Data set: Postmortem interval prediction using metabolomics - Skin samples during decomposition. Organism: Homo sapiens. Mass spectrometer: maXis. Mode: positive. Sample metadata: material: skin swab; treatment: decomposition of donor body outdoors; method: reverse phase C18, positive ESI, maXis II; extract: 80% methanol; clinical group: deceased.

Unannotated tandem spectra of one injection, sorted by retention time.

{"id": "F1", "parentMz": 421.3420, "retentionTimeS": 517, "mz_array": [421.339, 404.340, 180.969, 141.152, 419.351, 365.335, 230.170, 376.369, 179.101, 293.122, 233.228, 380.373, 191.184, 385.346], "intensity_array": [999, 418, 332, 220, 206, 198, 195, 195, 191, 188, 184, 184, 180, 180]}

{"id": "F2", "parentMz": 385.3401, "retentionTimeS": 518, "mz_array": [383.342, 127.109, 99.044, 106.967, 247.168, 121.060, 365.163, 325.197, 368.320, 233.216, 255.191, 367.295, 162.135, 368.296], "intensity_array": [999, 453, 424, 417, 388, 374, 374, 360, 352, 338, 331, 324, 316, 316]}

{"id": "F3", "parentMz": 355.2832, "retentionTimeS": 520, "mz_array": [355.283, 101.100, 222.063, 339.293, 353.211, 353.256, 353.100, 353.313, 276.124], "intensity_array": [999, 315, 285, 175, 159, 126, 97, 91, 58]}

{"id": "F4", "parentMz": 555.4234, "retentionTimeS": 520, "mz_array": [555.421, 383.332, 553.439, 383.289, 297.275, 301.143, 553.483, 239.165, 293.219, 299.125, 247.238, 553.232, 97.104, 383.364], "intensity_array": [999, 221, 219, 159, 96, 96, 96, 86, 86, 85, 83, 83, 76, 75]}

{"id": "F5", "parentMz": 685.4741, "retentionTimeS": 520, "mz_array": [181.128, 176.133, 233.178, 189.118, 167.025, 289.190, 423.359, 425.278, 85.102, 159.119, 521.869, 683.494, 127.068, 283.151], "intensity_array": [999, 990, 854, 825, 689, 689, 689, 640, 630, 630, 630, 601, 592, 592]}

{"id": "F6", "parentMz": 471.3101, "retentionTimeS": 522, "mz_array": [135.023, 469.397, 234.039, 109.110, 199.137, 121.105, 184.116, 190.075, 452.285, 413.371, 298.296, 413.327, 469.343, 300.242], "intensity_array": [999, 999, 961, 886, 886, 867, 867, 773, 716, 641, 603, 490, 377, 358]}

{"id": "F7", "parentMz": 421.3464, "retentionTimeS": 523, "mz_array": [217.157, 180.989, 419.289, 95.081, 215.178, 293.120, 99.086, 365.129, 149.021, 164.110, 173.124, 159.120, 152.994, 88.078], "intensity_array": [999, 856, 289, 255, 246, 230, 227, 212, 205, 205, 202, 190, 187, 177]}

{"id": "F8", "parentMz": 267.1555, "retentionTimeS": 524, "mz_array": [267.155, 139.075, 196.818], "intensity_array": [999, 168, 63]}

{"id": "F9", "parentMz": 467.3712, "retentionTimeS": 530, "mz_array": [467.373, 429.376, 429.328, 177.128, 195.133, 281.227, 465.390, 241.185, 165.151, 465.452, 171.118, 233.219, 195.111, 447.393], "intensity_array": [999, 519, 242, 238, 223, 190, 153, 151, 125, 125, 123, 123, 121, 121]}

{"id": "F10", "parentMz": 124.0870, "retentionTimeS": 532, "mz_array": [124.086, 123.094, 124.308, 124.184], "intensity_array": [999, 59, 20, 17]}

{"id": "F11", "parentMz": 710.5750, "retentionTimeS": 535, "mz_array": [227.197, 710.579, 228.204, 365.132, 366.141, 133.077, 366.113, 365.031, 708.573, 707.500, 181.116, 185.193, 171.133], "intensity_array": [999, 557, 162, 93, 63, 52, 50, 49, 47, 46, 45, 45, 45]}

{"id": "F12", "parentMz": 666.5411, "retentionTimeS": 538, "mz_array": [227.198, 228.202, 664.468, 227.128, 239.165, 199.158, 407.354, 355.206], "intensity_array": [999, 192, 78, 67, 63, 61, 61, 41]}

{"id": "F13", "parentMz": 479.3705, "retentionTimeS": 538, "mz_array": [479.376, 477.372, 243.176, 440.442, 221.220, 111.045, 310.286, 171.143, 179.023, 279.192, 121.103, 111.078, 179.108, 465.373], "intensity_array": [999, 210, 155, 140, 118, 108, 106, 100, 93, 89, 87, 83, 80, 80]}

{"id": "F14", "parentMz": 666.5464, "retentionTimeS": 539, "mz_array": [227.195, 664.460, 439.191, 171.118, 365.145, 650.563, 171.133, 663.465, 229.170, 255.231, 494.376, 552.343, 213.142, 411.358], "intensity_array": [999, 377, 310, 243, 236, 236, 205, 200, 188, 172, 172, 157, 143, 143]}

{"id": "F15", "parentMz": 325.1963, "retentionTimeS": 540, "mz_array": [325.195, 137.007, 203.184, 145.103, 268.150, 323.147], "intensity_array": [999, 122, 87, 82, 82, 58]}

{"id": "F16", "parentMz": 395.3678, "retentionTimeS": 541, "mz_array": [195.115, 393.302, 173.131, 145.103, 369.241, 105.065, 173.117, 133.101, 133.084, 185.126, 253.303, 273.173, 377.326, 107.090], "intensity_array": [999, 788, 711, 701, 692, 605, 605, 586, 548, 548, 548, 548, 538, 528]}

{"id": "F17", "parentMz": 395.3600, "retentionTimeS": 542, "mz_array": [395.360, 213.164, 173.127, 93.060, 145.108, 241.188, 275.274, 379.383, 109.108, 125.131, 241.153, 195.099, 131.082, 147.113], "intensity_array": [999, 250, 121, 116, 116, 116, 106, 106, 97, 97, 97, 91, 85, 85]}

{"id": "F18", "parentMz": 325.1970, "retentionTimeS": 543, "mz_array": [325.199, 240.104, 307.141, 203.968], "intensity_array": [999, 158, 140, 41]}

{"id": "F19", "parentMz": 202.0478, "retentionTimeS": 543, "mz_array": [202.048, 202.156, 202.010], "intensity_array": [999, 129, 126]}

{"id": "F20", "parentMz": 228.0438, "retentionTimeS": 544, "mz_array": [228.044, 209.156, 144.110, 153.948, 211.090, 200.980, 158.837], "intensity_array": [999, 212, 139, 88, 69, 57, 37]}

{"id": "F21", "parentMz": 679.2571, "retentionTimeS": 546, "mz_array": [365.134, 337.103, 366.122, 199.168, 338.093, 371.299, 386.352, 357.305, 676.458, 161.137, 325.239, 158.085, 191.103, 331.245], "intensity_array": [999, 781, 194, 153, 139, 90, 87, 84, 84, 82, 80, 76, 76, 68]}

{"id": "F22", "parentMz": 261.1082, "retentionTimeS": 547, "mz_array": [261.107, 206.066, 236.072, 208.070, 199.209, 242.107], "intensity_array": [999, 208, 104, 86, 41, 41]}

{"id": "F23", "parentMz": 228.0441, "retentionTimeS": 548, "mz_array": [193.125, 153.087, 127.110], "intensity_array": [999, 936, 872]}

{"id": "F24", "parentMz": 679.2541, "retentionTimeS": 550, "mz_array": [365.136, 337.108, 366.134, 338.098, 109.105, 676.595, 339.112, 121.100, 677.499, 643.420, 367.159, 110.152, 199.177, 677.352], "intensity_array": [999, 348, 181, 102, 99, 98, 97, 82, 80, 79, 73, 65, 64, 64]}

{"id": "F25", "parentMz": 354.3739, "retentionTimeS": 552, "mz_array": [151.036, 88.073, 258.261, 283.160, 335.290], "intensity_array": [999, 982, 796, 711, 457]}

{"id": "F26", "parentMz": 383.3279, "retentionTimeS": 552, "mz_array": [383.332, 365.320, 130.041, 381.350, 163.119, 171.142, 301.056, 161.126, 228.179, 215.174, 189.173, 229.193, 309.212, 179.165], "intensity_array": [999, 167, 122, 120, 113, 107, 104, 100, 96, 95, 91, 84, 84, 82]}

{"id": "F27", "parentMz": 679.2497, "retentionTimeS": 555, "mz_array": [365.135, 337.105, 366.139, 365.075, 365.053, 108.086, 170.970, 205.085, 495.257, 645.392, 337.020, 201.104, 211.193, 676.478], "intensity_array": [999, 474, 338, 137, 128, 97, 94, 90, 86, 86, 83, 80, 78, 72]}

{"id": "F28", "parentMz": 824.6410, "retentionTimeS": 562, "mz_array": [824.651, 227.201, 255.229, 256.244, 283.268, 199.169, 227.128, 337.112, 355.904, 355.309, 399.293, 821.606, 256.215, 338.100], "intensity_array": [999, 744, 512, 197, 192, 169, 162, 124, 119, 113, 112, 108, 96, 95]}

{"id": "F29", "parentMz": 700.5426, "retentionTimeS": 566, "mz_array": [700.536, 383.251, 99.077, 204.172, 117.097, 163.136, 158.128, 173.155, 296.112, 401.238, 338.419, 377.326, 254.149, 109.060], "intensity_array": [999, 240, 220, 216, 213, 213, 210, 206, 190, 190, 186, 176, 173, 166]}

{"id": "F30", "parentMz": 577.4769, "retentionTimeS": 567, "mz_array": [577.475, 575.462, 319.224, 124.096, 575.407, 263.081, 321.244, 173.111, 197.138, 337.102, 171.136, 365.120, 319.049, 219.017], "intensity_array": [999, 484, 120, 119, 95, 94, 91, 87, 85, 85, 81, 81, 75, 71]}

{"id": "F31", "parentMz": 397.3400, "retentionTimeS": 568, "mz_array": [395.376, 105.071, 337.099, 145.100, 255.198, 338.090, 395.338, 95.084, 133.104, 157.098, 395.127, 160.128, 221.224, 146.112], "intensity_array": [999, 609, 546, 538, 531, 523, 523, 507, 476, 422, 414, 406, 398, 382]}

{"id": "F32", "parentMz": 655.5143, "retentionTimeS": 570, "mz_array": [338.106, 337.104, 338.093, 397.309, 213.091, 397.286, 337.279, 213.114, 455.346, 339.095, 439.349, 467.402, 124.084, 575.495], "intensity_array": [999, 914, 905, 789, 580, 450, 388, 361, 335, 325, 312, 312, 285, 285]}

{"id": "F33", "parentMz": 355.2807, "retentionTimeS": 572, "mz_array": [353.161, 159.094, 273.128, 209.136, 353.288, 234.845, 311.168], "intensity_array": [999, 631, 631, 578, 473, 237, 171]}

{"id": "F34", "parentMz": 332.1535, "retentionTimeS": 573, "mz_array": [149.057, 150.060, 317.296, 227.204, 165.116, 228.167, 105.040, 315.112], "intensity_array": [999, 512, 145, 117, 112, 95, 85, 80]}

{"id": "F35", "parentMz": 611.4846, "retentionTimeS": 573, "mz_array": [611.488, 297.241, 107.085, 608.496, 383.280, 227.198, 234.184, 373.215, 384.327, 608.585, 228.201, 384.118, 257.245, 609.479], "intensity_array": [999, 119, 112, 92, 82, 81, 81, 81, 75, 74, 72, 72, 67, 67]}

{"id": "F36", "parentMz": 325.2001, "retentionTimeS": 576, "mz_array": [306.996, 287.224, 199.151], "intensity_array": [999, 876, 693]}

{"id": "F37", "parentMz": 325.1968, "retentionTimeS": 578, "mz_array": [325.195, 323.193, 210.161, 138.980, 267.099, 271.122, 305.164, 261.809, 271.179], "intensity_array": [999, 231, 152, 139, 131, 126, 126, 118, 92]}

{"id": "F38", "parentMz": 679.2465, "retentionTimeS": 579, "mz_array": [365.128, 337.101, 677.494, 677.433, 338.102, 366.131, 337.060, 283.270, 124.083, 449.288, 415.314, 190.099, 337.023, 97.069], "intensity_array": [999, 625, 605, 228, 201, 189, 150, 118, 105, 103, 100, 91, 90, 87]}

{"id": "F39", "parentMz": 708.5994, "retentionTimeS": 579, "mz_array": [365.131, 227.199, 708.597, 366.136, 228.197, 337.105, 365.065, 382.174, 412.213, 195.098, 190.160, 101.096, 367.116, 706.575], "intensity_array": [999, 602, 452, 227, 119, 109, 89, 86, 84, 82, 80, 74, 72, 71]}

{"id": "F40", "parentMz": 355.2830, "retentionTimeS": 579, "mz_array": [164.160, 161.084, 353.122, 331.158], "intensity_array": [999, 782, 753, 695]}

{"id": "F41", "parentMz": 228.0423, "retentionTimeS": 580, "mz_array": [228.045, 210.160, 93.076, 115.956, 191.123, 163.144], "intensity_array": [999, 117, 101, 79, 79, 32]}

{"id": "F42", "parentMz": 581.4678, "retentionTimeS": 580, "mz_array": [581.476, 562.518, 262.250, 168.978, 250.247, 261.207, 172.102, 263.260, 215.216, 439.051, 579.452, 536.971, 381.296, 525.347], "intensity_array": [999, 133, 101, 82, 82, 81, 79, 78, 76, 72, 67, 61, 60, 60]}

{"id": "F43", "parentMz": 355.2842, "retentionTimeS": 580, "mz_array": [271.088, 169.067, 137.133], "intensity_array": [999, 653, 538]}

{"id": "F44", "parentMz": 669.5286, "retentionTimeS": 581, "mz_array": [669.522, 441.297, 666.574, 667.565, 228.206, 91.054, 666.444, 184.133, 467.367, 323.261, 427.270, 667.351, 667.600, 633.516], "intensity_array": [999, 62, 61, 60, 48, 43, 41, 40, 40, 39, 39, 39, 37, 35]}

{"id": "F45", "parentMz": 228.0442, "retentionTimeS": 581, "mz_array": [135.089], "intensity_array": [999]}

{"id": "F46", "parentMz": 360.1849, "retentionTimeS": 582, "mz_array": [163.078, 164.082, 107.044, 343.272, 301.173, 300.097], "intensity_array": [999, 236, 122, 113, 98, 60]}

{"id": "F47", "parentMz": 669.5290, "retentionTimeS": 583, "mz_array": [669.528, 365.113, 667.510, 365.070, 411.370, 650.572, 256.161, 459.247, 667.576, 302.203, 325.138, 468.402, 261.110, 321.210], "intensity_array": [999, 114, 100, 82, 68, 63, 60, 57, 57, 54, 54, 53, 50, 50]}

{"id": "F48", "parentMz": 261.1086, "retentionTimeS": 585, "mz_array": [261.106, 235.096, 165.064, 219.083, 217.075, 259.239, 206.216], "intensity_array": [999, 83, 78, 63, 51, 43, 16]}

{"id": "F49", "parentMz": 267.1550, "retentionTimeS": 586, "mz_array": [265.137, 225.100], "intensity_array": [999, 755]}

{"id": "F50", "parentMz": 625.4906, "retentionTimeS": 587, "mz_array": [625.495, 175.126, 399.300, 467.394, 539.130, 117.079, 621.426, 439.195, 199.112, 323.286, 431.366, 397.225, 197.099, 228.201], "intensity_array": [999, 154, 72, 64, 58, 57, 52, 50, 49, 49, 49, 48, 44, 44]}

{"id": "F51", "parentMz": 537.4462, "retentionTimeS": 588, "mz_array": [537.440, 535.435, 338.101, 187.117, 284.225, 419.663, 355.061, 169.091, 282.270, 336.780, 381.805, 179.107, 325.182, 533.948], "intensity_array": [999, 135, 131, 126, 126, 107, 103, 91, 91, 84, 84, 76, 74, 70]}

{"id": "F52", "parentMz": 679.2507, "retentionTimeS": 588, "mz_array": [365.135, 337.097, 366.141, 338.098, 366.107, 283.266, 243.097, 367.136, 227.200, 283.210, 398.227, 662.430, 212.106, 364.963], "intensity_array": [999, 399, 353, 103, 86, 82, 75, 75, 59, 57, 56, 47, 44, 43]}

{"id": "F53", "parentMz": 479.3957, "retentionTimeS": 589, "mz_array": [479.401, 415.114, 217.156, 111.108, 166.115, 330.352], "intensity_array": [999, 189, 170, 138, 75, 60]}

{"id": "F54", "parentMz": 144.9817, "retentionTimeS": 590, "mz_array": [121.966, 144.984], "intensity_array": [999, 671]}

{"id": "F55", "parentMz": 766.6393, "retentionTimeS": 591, "mz_array": [227.200, 766.636, 283.264, 255.231, 228.205, 175.130, 508.375, 525.858, 509.346, 513.350, 133.084, 764.621, 389.246, 229.209], "intensity_array": [999, 667, 369, 323, 231, 185, 134, 131, 118, 117, 113, 108, 104, 101]}

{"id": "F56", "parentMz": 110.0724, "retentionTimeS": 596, "mz_array": [110.071, 99.020, 101.009, 94.893], "intensity_array": [999, 126, 69, 63]}
